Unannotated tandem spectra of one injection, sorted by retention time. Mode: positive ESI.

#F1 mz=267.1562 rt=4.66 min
Peak m/z,INTENSITY
98.1054,1.000
249.1791,0.898
95.0887,0.855
248.1264,0.855
95.0694,0.841
251.2030,0.826
223.1834,0.811
251.0892,0.783
121.0368,0.725
191.1852,0.681
133.1022,0.666
186.9860,0.594
249.1328,0.580
249.0826,0.536
141.0945,0.522
185.0409,0.522
107.0825,0.493
226.0584,0.464

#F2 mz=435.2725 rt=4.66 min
Peak m/z,INTENSITY
435.2724,1.000
433.2601,0.243
418.2684,0.142
415.2322,0.118
176.0901,0.115
213.1457,0.107
433.2180,0.099
188.0919,0.093
399.1829,0.093
388.1873,0.084
301.1357,0.083
311.1917,0.082
271.1449,0.075
352.2267,0.070
404.0613,0.070
249.1518,0.069
280.1183,0.069
317.2075,0.069
415.1656,0.069
367.1774,0.068
375.2508,0.068
261.0438,0.065
267.1044,0.065
433.1362,0.065
187.1012,0.064
269.1550,0.064
237.1043,0.063
317.1539,0.063
191.1042,0.061
261.2290,0.061
162.1365,0.060
252.1060,0.060
279.1299,0.059
385.0408,0.059
205.0907,0.058
273.1115,0.058

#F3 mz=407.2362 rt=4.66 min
Peak m/z,INTENSITY
405.1802,1.000
339.2254,0.595
405.2512,0.575
405.2190,0.548
215.0998,0.520
209.0459,0.487
109.0982,0.453
225.1102,0.446
263.2398,0.439
243.1113,0.426
341.2721,0.426
325.1347,0.406
157.0876,0.392
293.1429,0.365
182.1311,0.358
193.1444,0.358
245.1359,0.358
149.0471,0.345
263.0705,0.345
267.1447,0.345
183.0505,0.324
314.1348,0.324
246.0813,0.311
133.0902,0.298
249.1299,0.298
405.0271,0.298
105.0339,0.291
401.0918,0.291
369.0683,0.284
173.1207,0.270
333.1732,0.270
349.1055,0.264
275.1241,0.257
176.0974,0.250
197.0973,0.237
343.1722,0.237

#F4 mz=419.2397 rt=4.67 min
Peak m/z,INTENSITY
399.2229,1.000
417.2217,0.741
245.1164,0.701
125.0991,0.598
161.0848,0.517
95.0858,0.469
163.0554,0.463
262.1129,0.456
160.0246,0.449
229.1598,0.422
381.2495,0.422
149.0787,0.415
209.0497,0.408
153.0584,0.394
197.1342,0.388
234.0468,0.367
342.2080,0.360
227.1357,0.354
173.1123,0.340
109.0829,0.333
269.1024,0.333
389.2128,0.333
255.1682,0.327
401.2635,0.327
276.1554,0.306
337.1761,0.306
359.1736,0.306
229.1299,0.299
401.3820,0.292
163.0738,0.286
400.2186,0.286
230.1485,0.279
277.2159,0.279
286.0703,0.272
239.1767,0.258
303.1154,0.258

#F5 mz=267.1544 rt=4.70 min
Peak m/z,INTENSITY
267.1576,1.000
249.1006,0.162
249.1769,0.152
161.0907,0.145
265.1409,0.137
249.1215,0.133
222.0791,0.124
247.0794,0.120
99.0814,0.116
135.1152,0.114
139.1126,0.114
254.1091,0.114
248.1967,0.076
233.1750,0.040
187.0534,0.029

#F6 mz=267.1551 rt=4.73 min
Peak m/z,INTENSITY
267.1574,1.000
249.1507,0.180
250.1440,0.141
113.0908,0.085
251.2089,0.085
193.2074,0.084
233.1588,0.084
248.1606,0.076
249.1893,0.067
171.0996,0.051
95.0889,0.036
263.0503,0.027

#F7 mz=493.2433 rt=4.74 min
Peak m/z,INTENSITY
493.2411,1.000
491.2538,0.196
167.0678,0.094
250.1164,0.069
99.0486,0.062
144.1107,0.062
491.2987,0.062
261.1138,0.061
233.0803,0.059
179.0546,0.054
209.1248,0.054
212.1022,0.053
182.1168,0.052
228.0566,0.046
212.0193,0.045
473.2795,0.045
185.1543,0.043
337.2350,0.043
273.1417,0.042
298.0532,0.042
330.1754,0.042
199.1384,0.041
223.1105,0.041
249.1073,0.040
378.1675,0.040
459.2708,0.040
113.0779,0.039
139.0727,0.039
149.0683,0.039
413.2688,0.039
421.0857,0.038
91.0237,0.037
145.0997,0.037
263.0536,0.037
348.2558,0.037
189.1327,0.035

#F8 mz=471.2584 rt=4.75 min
Peak m/z,INTENSITY
227.1280,1.000
245.1355,0.624
261.1075,0.578
453.2221,0.525
163.1039,0.389
454.2497,0.283
247.1708,0.273
233.0816,0.265
227.0979,0.227
237.1695,0.217
183.0275,0.172
156.0517,0.169
163.1225,0.167
283.1577,0.167
187.1082,0.162
246.1596,0.162
169.0839,0.159
223.1320,0.159
469.1904,0.159
95.0838,0.157
314.1785,0.154
455.2315,0.151
217.0419,0.149
153.0793,0.146
171.1055,0.144
297.1867,0.139
230.1288,0.136
247.0851,0.136
317.1693,0.136
351.1968,0.136
283.1381,0.134
225.1449,0.131
113.0589,0.129
373.1528,0.129
400.1966,0.126
228.1354,0.124

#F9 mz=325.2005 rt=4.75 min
Peak m/z,INTENSITY
323.1749,1.000
261.1796,0.865
305.1524,0.786
291.1831,0.667
156.1454,0.627
171.0981,0.619
95.0448,0.595
289.1147,0.571
163.1031,0.539
295.1830,0.492
306.1766,0.484
238.1278,0.476
271.1224,0.476
113.0551,0.468
233.0356,0.468
306.1429,0.452
97.0257,0.444
289.1563,0.444
277.1646,0.436
283.2650,0.429
121.0895,0.421
268.0680,0.421
179.0305,0.389
249.2283,0.389
267.0500,0.389
109.0668,0.381
204.1431,0.381
233.0690,0.381
263.1241,0.381
179.1054,0.349
291.1436,0.349
235.1337,0.341
308.1875,0.341
181.1321,0.333
109.1013,0.325
313.0809,0.317

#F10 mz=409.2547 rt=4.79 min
Peak m/z,INTENSITY
409.2509,1.000
407.2470,0.231
357.2420,0.112
407.2067,0.107
313.0481,0.101
203.0789,0.091
217.1969,0.089
163.0644,0.083
177.1230,0.082
377.2165,0.081
187.0380,0.080
171.0091,0.074
185.1180,0.072
349.0673,0.072
339.2130,0.071
391.1665,0.069
267.1498,0.068
392.2149,0.068
147.1128,0.067
171.1023,0.067
329.2091,0.067
375.2216,0.065
293.1494,0.064
91.0650,0.063
137.0600,0.063
233.1544,0.063
293.2193,0.062
221.1185,0.060
191.0972,0.058
219.0937,0.058
223.1281,0.056
393.2479,0.056
150.0300,0.054
391.2630,0.054
394.1852,0.051
238.1388,0.050

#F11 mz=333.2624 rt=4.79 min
Peak m/z,INTENSITY
149.0586,1.000
279.2314,0.690
261.2130,0.281
105.0350,0.265
109.1064,0.250
297.2314,0.240
331.1826,0.206
280.2235,0.189
141.0940,0.181
150.0624,0.175
295.2332,0.155
315.1203,0.149
149.0298,0.143
205.0552,0.143
157.0927,0.132
127.0773,0.128
133.1010,0.128
276.1241,0.126
183.1184,0.124
208.1473,0.124
271.1734,0.120
181.0889,0.114
244.1993,0.114
267.0123,0.112
124.0148,0.108
265.1357,0.108
295.1896,0.108
143.1016,0.102
147.1155,0.102
267.0479,0.102
123.1215,0.098
201.1224,0.094
251.2208,0.090
262.2202,0.090
173.1156,0.088
187.1325,0.088

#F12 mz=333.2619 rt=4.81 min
Peak m/z,INTENSITY
149.0571,1.000
279.2338,0.760
297.2392,0.466
173.1193,0.247
261.2155,0.247
185.1187,0.234
280.2404,0.221
243.1919,0.187
298.2371,0.169
313.2113,0.145
155.1123,0.141
203.1314,0.133
295.2312,0.132
233.2293,0.128
113.0626,0.116
150.0616,0.116
251.2340,0.112
141.1345,0.110
165.1621,0.110
181.1573,0.105
279.1872,0.105
151.1086,0.100
316.1811,0.098
137.1316,0.093
319.1194,0.093
205.1674,0.092
300.3545,0.089
331.1967,0.089
295.2086,0.088
263.1278,0.086
297.2083,0.086
111.1208,0.082
189.1096,0.082
105.0366,0.077
151.1514,0.077
201.1533,0.075

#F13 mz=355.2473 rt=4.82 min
Peak m/z,INTENSITY
355.2439,1.000
353.2351,0.625
261.0954,0.131
353.1840,0.115
162.0917,0.106
301.1651,0.105
269.1022,0.101
269.1516,0.098
319.2062,0.097
277.1761,0.095
265.0566,0.094
321.1998,0.091
243.1017,0.088
233.0770,0.084
290.1667,0.079
336.1686,0.079
267.1283,0.075
199.0915,0.072
335.2228,0.070
339.1953,0.070
245.0574,0.069
277.0806,0.069
281.1252,0.069
250.1362,0.068
183.0981,0.066
237.1352,0.064
167.0483,0.062
123.1150,0.061
195.0796,0.061
307.1894,0.061
149.0992,0.058
172.1266,0.058
209.1653,0.058
317.2661,0.058
169.1617,0.057
141.0936,0.055

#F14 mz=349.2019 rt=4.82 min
Peak m/z,INTENSITY
349.1989,1.000
347.1515,0.253
97.0270,0.138
223.0966,0.110
347.1901,0.108
334.2159,0.105
125.0996,0.100
313.2444,0.100
191.1143,0.098
121.0966,0.088
307.1828,0.088
333.2097,0.088
105.0128,0.083
153.8914,0.083
165.0912,0.083
297.2174,0.083
163.0828,0.077
226.1233,0.077
249.0491,0.070
162.1441,0.063
295.2242,0.063
309.1388,0.063
259.1698,0.062
221.0849,0.060
211.0662,0.058
139.1162,0.057
217.1137,0.057
272.1430,0.055
245.0569,0.047
289.2482,0.028

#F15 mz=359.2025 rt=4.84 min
Peak m/z,INTENSITY
163.0758,1.000
189.1078,0.245
341.2019,0.184
105.0249,0.182
225.1131,0.177
187.0742,0.170
175.0998,0.158
99.0312,0.154
215.1849,0.154
229.1476,0.154
109.0923,0.147
161.0581,0.140
204.1779,0.133
209.1371,0.133
295.2283,0.133
356.2393,0.133
164.0796,0.130
153.0984,0.128
340.9780,0.128
263.1671,0.126
181.0903,0.117
323.1688,0.117
125.0530,0.112
95.0914,0.110
323.2249,0.107
263.2565,0.103
165.1211,0.100
198.1163,0.100
216.0988,0.100
351.1925,0.100
259.0430,0.093
272.1727,0.093
245.0639,0.091
342.2499,0.091
353.2105,0.091
299.1084,0.084

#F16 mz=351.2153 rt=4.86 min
Peak m/z,INTENSITY
351.2116,1.000
349.1872,0.055
151.0894,0.042
319.1161,0.042
241.0749,0.038
291.0574,0.033
345.1732,0.031
101.0851,0.030
127.0793,0.030
215.0387,0.029
259.2120,0.029
251.1705,0.029
237.0699,0.027
252.0949,0.027
191.1375,0.027
175.1501,0.026
332.2492,0.026
349.0622,0.026
233.1641,0.024
249.1610,0.024
298.1786,0.024
133.1048,0.023
333.2188,0.021
250.0636,0.018
89.9853,0.018
106.8484,0.010
243.0939,0.008
125.1375,0.007

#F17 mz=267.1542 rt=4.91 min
Peak m/z,INTENSITY
267.1571,1.000
249.1490,0.334
159.1113,0.121
95.0731,0.102
195.0655,0.092
107.0523,0.085
251.1965,0.082
177.1321,0.081
251.0821,0.065
164.0836,0.059
177.0946,0.057
189.0398,0.053
233.1880,0.040
128.0734,0.033
135.0770,0.017

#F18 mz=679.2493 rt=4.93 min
Peak m/z,INTENSITY
365.1352,1.000
337.1028,0.473
366.1378,0.229
338.1058,0.108
335.2149,0.033

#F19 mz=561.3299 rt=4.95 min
Peak m/z,INTENSITY
355.2134,1.000
559.3392,0.948
543.3130,0.786
525.3164,0.682
415.2266,0.670
397.2148,0.630
229.1704,0.607
275.2109,0.595
373.1945,0.572
387.2272,0.572
189.1154,0.561
171.1031,0.520
325.1890,0.497
249.1347,0.485
337.1020,0.474
261.1049,0.468
349.2029,0.468
97.1072,0.462
227.1173,0.462
233.0765,0.451
262.1106,0.416
365.1501,0.416
369.2066,0.416
385.0985,0.410
333.2150,0.404
335.1957,0.399
353.2376,0.399
233.0127,0.393
251.1138,0.381
527.2855,0.376
545.3206,0.376
245.1329,0.370
370.2478,0.370
559.2722,0.370
164.1072,0.358
279.2019,0.352

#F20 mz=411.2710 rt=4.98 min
Peak m/z,INTENSITY
409.2416,1.000
321.2377,0.386
409.1989,0.367
295.1332,0.311
411.2751,0.307
367.2572,0.295
373.2278,0.277
377.1932,0.258
173.1370,0.254
224.1281,0.254
241.1321,0.242
309.1757,0.239
99.0497,0.235
162.0358,0.235
395.1567,0.235
409.1577,0.235
99.0839,0.224
127.1099,0.224
215.1748,0.212
277.0972,0.212
339.2626,0.201
276.2136,0.197
375.2924,0.197
333.2498,0.193
191.1049,0.189
391.2383,0.189
209.1575,0.182
374.2161,0.174
286.1318,0.163
322.2354,0.159
338.1563,0.159
221.1189,0.155
313.1719,0.155
177.0839,0.151
307.1698,0.151
385.1605,0.151

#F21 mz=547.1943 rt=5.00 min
Peak m/z,INTENSITY
337.1027,1.000
338.1052,0.231
233.0676,0.188
307.0808,0.066
545.3557,0.055
545.3110,0.052
339.1024,0.047
545.2053,0.039
237.0886,0.038
293.2132,0.036
339.0485,0.035
320.1888,0.032
284.0873,0.031
235.0923,0.030

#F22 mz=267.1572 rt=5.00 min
Peak m/z,INTENSITY
107.0494,1.000
79.0495,0.983
226.1529,0.983
165.1509,0.847
209.0809,0.797
231.0781,0.797
249.1631,0.797
117.0698,0.627
251.1992,0.525

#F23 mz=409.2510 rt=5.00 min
Peak m/z,INTENSITY
409.2518,1.000
407.2238,0.081
407.2909,0.063
163.0803,0.059
279.1513,0.056
351.1670,0.053
394.2153,0.053
164.1238,0.052
216.1416,0.051
339.1888,0.050
389.1589,0.048
349.2061,0.046
225.0854,0.044
239.0570,0.043
311.1910,0.043
195.1520,0.043
332.1628,0.042
227.1479,0.039
127.0752,0.038
265.1339,0.038
392.2192,0.037
283.1477,0.035
293.1828,0.035
304.1376,0.035
253.1110,0.034
308.9987,0.034
161.1297,0.034
339.2257,0.034
196.9878,0.033
229.0445,0.033
322.2496,0.031
391.2639,0.031
193.1707,0.030
349.1766,0.030
270.1375,0.030
275.1192,0.029

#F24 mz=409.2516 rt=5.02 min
Peak m/z,INTENSITY
409.2548,1.000
407.2465,0.165
179.1038,0.095
407.2061,0.095
269.1274,0.076
376.2779,0.066
159.0272,0.063
107.0861,0.056
251.1541,0.056
245.0525,0.055
131.0818,0.052
215.0692,0.051
269.1485,0.050
394.1564,0.045
247.0801,0.044
291.1623,0.043
307.1033,0.041
375.1906,0.041
328.2318,0.040
366.1434,0.039
259.0739,0.038
263.0677,0.038
85.0957,0.037
319.1880,0.036
406.2231,0.036
96.0917,0.035
309.0717,0.034
133.0937,0.033
177.0806,0.033
257.0461,0.033
297.2195,0.033
393.3130,0.033
289.1679,0.032
101.9270,0.031
219.1339,0.031
182.1246,0.031

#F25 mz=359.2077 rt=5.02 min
Peak m/z,INTENSITY
163.0695,1.000
107.0850,0.334
105.0354,0.268
241.1427,0.248
341.1376,0.238
293.1871,0.225
147.0358,0.222
169.1221,0.222
154.0883,0.209
163.0401,0.195
95.0822,0.192
123.1134,0.192
288.1887,0.192
233.1097,0.185
302.1974,0.185
293.2174,0.182
173.1154,0.179
195.0986,0.176
233.0825,0.166
357.0102,0.159
161.0768,0.152
341.2094,0.152
321.2597,0.149
158.1086,0.146
242.1559,0.142
357.2368,0.142
141.0971,0.139
237.0249,0.139
283.0360,0.139
212.0999,0.136
341.1783,0.136
280.0527,0.129
318.1969,0.126
324.1792,0.119
199.1337,0.113
342.2386,0.106

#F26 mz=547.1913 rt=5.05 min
Peak m/z,INTENSITY
337.0992,1.000
233.0752,0.210
338.1058,0.181
545.3479,0.166
337.0198,0.064
217.1394,0.063
335.2158,0.060
234.0470,0.044
339.1138,0.041
234.0856,0.040
307.1411,0.039
336.2227,0.036
360.2381,0.036
135.0812,0.035
332.1539,0.033
403.2092,0.032
388.2502,0.032
387.2379,0.032
279.1585,0.031
484.2065,0.031

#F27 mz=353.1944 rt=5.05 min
Peak m/z,INTENSITY
351.2072,1.000
353.1922,0.504
351.1710,0.367
337.2240,0.256
251.0833,0.144
231.1086,0.132
174.1261,0.120
291.1895,0.115
97.0617,0.113
209.1197,0.113
149.0720,0.109
193.1637,0.109
292.1516,0.109
334.1967,0.103
143.0841,0.094
181.1220,0.094
348.1159,0.092
223.0565,0.091
317.2588,0.091
230.1274,0.085
315.1783,0.085
333.2216,0.085
243.1285,0.082
213.1669,0.073
155.1034,0.067
324.9834,0.067
293.1845,0.065
194.1214,0.063
276.0563,0.063
351.1352,0.063
177.1108,0.053

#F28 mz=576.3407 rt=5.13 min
Peak m/z,INTENSITY
337.1001,1.000
365.1360,0.685
261.1064,0.476
227.1269,0.297
387.2181,0.234
189.1137,0.228
369.2227,0.208
415.2367,0.198
558.3289,0.171
557.3196,0.169
366.1453,0.161
388.2499,0.137
539.3245,0.129
338.1080,0.113
228.1250,0.110
365.0864,0.098
399.2442,0.097
171.0952,0.084
333.1878,0.080
415.2059,0.080
416.2336,0.079
540.2971,0.075
233.0809,0.074
246.1424,0.069
262.1116,0.064
367.2546,0.060
190.1067,0.056
351.2547,0.055
559.3409,0.055
555.3115,0.053
417.2389,0.049
337.2405,0.047
95.0876,0.046
213.0607,0.045
368.2099,0.045
541.3279,0.045

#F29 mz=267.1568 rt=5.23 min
Peak m/z,INTENSITY
267.1544,1.000
205.2036,0.145
85.1052,0.082
191.1736,0.076
221.1742,0.071
247.1290,0.063
231.2201,0.062
249.1819,0.057
238.2516,0.056
121.0616,0.048
249.1534,0.037
191.1082,0.034

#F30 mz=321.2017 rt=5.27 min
Peak m/z,INTENSITY
321.2002,1.000
259.1606,0.104
319.2336,0.099
305.1789,0.073
259.1269,0.059
107.0891,0.056
303.2341,0.053
242.1629,0.051
287.1159,0.048
257.1202,0.043
248.1997,0.037
216.1281,0.035
319.1697,0.032
230.1376,0.030
279.1613,0.028
163.0602,0.027
203.1162,0.027
305.1333,0.026
227.1202,0.023
267.2010,0.020

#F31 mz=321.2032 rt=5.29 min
Peak m/z,INTENSITY
319.3131,1.000
283.2724,0.789
183.1430,0.777
253.2683,0.766
299.1562,0.667
123.0481,0.622
259.1677,0.589
247.0439,0.522
240.0872,0.489
302.2612,0.489
222.0673,0.444
281.1512,0.444
205.1549,0.433
173.0667,0.411
176.1092,0.411
305.1843,0.389
231.0550,0.311
285.0625,0.289
283.0280,0.256
172.0332,0.122

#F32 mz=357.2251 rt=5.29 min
Peak m/z,INTENSITY
357.2241,1.000
355.2849,0.377
163.0707,0.243
355.1756,0.172
355.1988,0.152
301.2192,0.149
149.0468,0.118
319.2225,0.116
279.2426,0.111
175.1033,0.107
105.0230,0.105
157.0820,0.098
187.1291,0.098
111.0558,0.094
325.1934,0.094
125.1264,0.093
280.2347,0.091
141.0606,0.087
179.0666,0.087
195.0969,0.085
333.1949,0.083
341.2119,0.078
135.1144,0.074
203.1102,0.074
299.2198,0.074
171.0984,0.073
173.0809,0.073
264.2243,0.071
304.2037,0.062
291.2024,0.056
307.2143,0.056
355.1044,0.056
223.1217,0.054
215.1759,0.049
318.1611,0.034
342.1343,0.033

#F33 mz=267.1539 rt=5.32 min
Peak m/z,INTENSITY
267.1545,1.000
265.1809,0.547
259.1328,0.269
248.1282,0.237
155.1012,0.228
251.1727,0.201
105.0661,0.195
109.0982,0.186
141.1313,0.166
240.0588,0.148
219.1635,0.139
249.1495,0.118
250.1446,0.109
128.1511,0.104
265.1477,0.086
265.2226,0.083
176.0053,0.053

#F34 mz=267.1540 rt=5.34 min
Peak m/z,INTENSITY
249.1477,1.000
177.0802,0.821
163.1147,0.750
215.0244,0.655
128.1159,0.643
125.0947,0.607
155.1814,0.595
190.0397,0.440
189.1353,0.286
160.1219,0.274

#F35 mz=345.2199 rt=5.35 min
Peak m/z,INTENSITY
163.0759,1.000
164.0790,0.209
105.0349,0.187
165.0784,0.156
189.0847,0.091
189.1096,0.088
151.0732,0.070
133.0997,0.064
326.2625,0.063
145.0628,0.058
237.1968,0.056
201.1090,0.055
271.2137,0.055
98.0938,0.054
163.0366,0.054
175.0942,0.053
197.1839,0.053
109.0882,0.052
237.2213,0.051
301.1791,0.049
330.1951,0.048
343.2168,0.048
325.2103,0.047
97.0994,0.046
185.1533,0.046
189.0145,0.043
188.7779,0.042
329.1856,0.041
329.2652,0.040
162.8890,0.037
183.1045,0.037
229.0777,0.037
325.2454,0.035
187.0958,0.034
171.1036,0.033
291.1622,0.033

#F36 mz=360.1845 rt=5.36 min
Peak m/z,INTENSITY
163.0748,1.000
179.0714,0.263
352.1681,0.224
163.0231,0.199
343.2062,0.197
261.1413,0.161
325.2480,0.153
343.1347,0.146
179.0305,0.129
209.1568,0.126
233.0828,0.122
121.0191,0.119
197.0741,0.119
233.1885,0.114
344.2297,0.112
203.0981,0.107
250.0972,0.107
340.2923,0.105
351.1823,0.105
247.0758,0.102
309.1562,0.102
225.0777,0.097
183.1050,0.092
259.0777,0.092
312.0078,0.092
89.0622,0.085
174.0903,0.083
325.1305,0.083
231.0903,0.080
105.0309,0.075
242.2044,0.075
233.1645,0.054
164.0757,0.051
325.1951,0.044
155.0858,0.032

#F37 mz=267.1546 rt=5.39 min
Peak m/z,INTENSITY
267.1560,1.000
151.0993,0.117
216.0265,0.097
209.1087,0.091
215.0158,0.091
249.1832,0.085
198.0840,0.073
265.1672,0.059

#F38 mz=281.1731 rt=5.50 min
Peak m/z,INTENSITY
243.2039,1.000
264.1876,0.971
194.1586,0.943
163.0757,0.929
181.1168,0.900
161.9949,0.871
81.0648,0.857
184.1744,0.828
181.1602,0.800
225.2113,0.728
172.0772,0.714
245.1030,0.714
127.1197,0.686
213.1848,0.686
175.1402,0.672
279.2321,0.672
187.1544,0.614
165.1119,0.571
262.1455,0.571
263.2237,0.557
173.0997,0.543
279.1949,0.528
187.1077,0.471
183.1345,0.429
272.1375,0.371
271.1679,0.357
176.1506,0.328
130.8318,0.257

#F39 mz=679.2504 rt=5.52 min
Peak m/z,INTENSITY
365.1357,1.000
337.1028,0.560
366.1367,0.220
338.1035,0.124
367.1345,0.032

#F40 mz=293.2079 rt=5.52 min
Peak m/z,INTENSITY
158.0954,1.000
101.0580,0.985
127.1073,0.909
133.0947,0.879
257.1745,0.879
274.1933,0.848
121.0690,0.818
231.2087,0.773
291.1533,0.773
275.2066,0.758
277.1759,0.727
179.1282,0.712
271.0160,0.697
205.0564,0.651
273.0948,0.651
207.1379,0.636
151.0721,0.606
183.0963,0.515
231.0603,0.515
257.2131,0.515
291.1825,0.470
277.2180,0.454
135.1166,0.409
291.2606,0.303

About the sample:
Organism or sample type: Homo sapiens
Instrument: maXis
Clinical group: deceased
Extract: 80% methanol
Material: skin swab
Method: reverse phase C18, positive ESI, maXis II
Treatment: decomposition of donor body outdoors
Title: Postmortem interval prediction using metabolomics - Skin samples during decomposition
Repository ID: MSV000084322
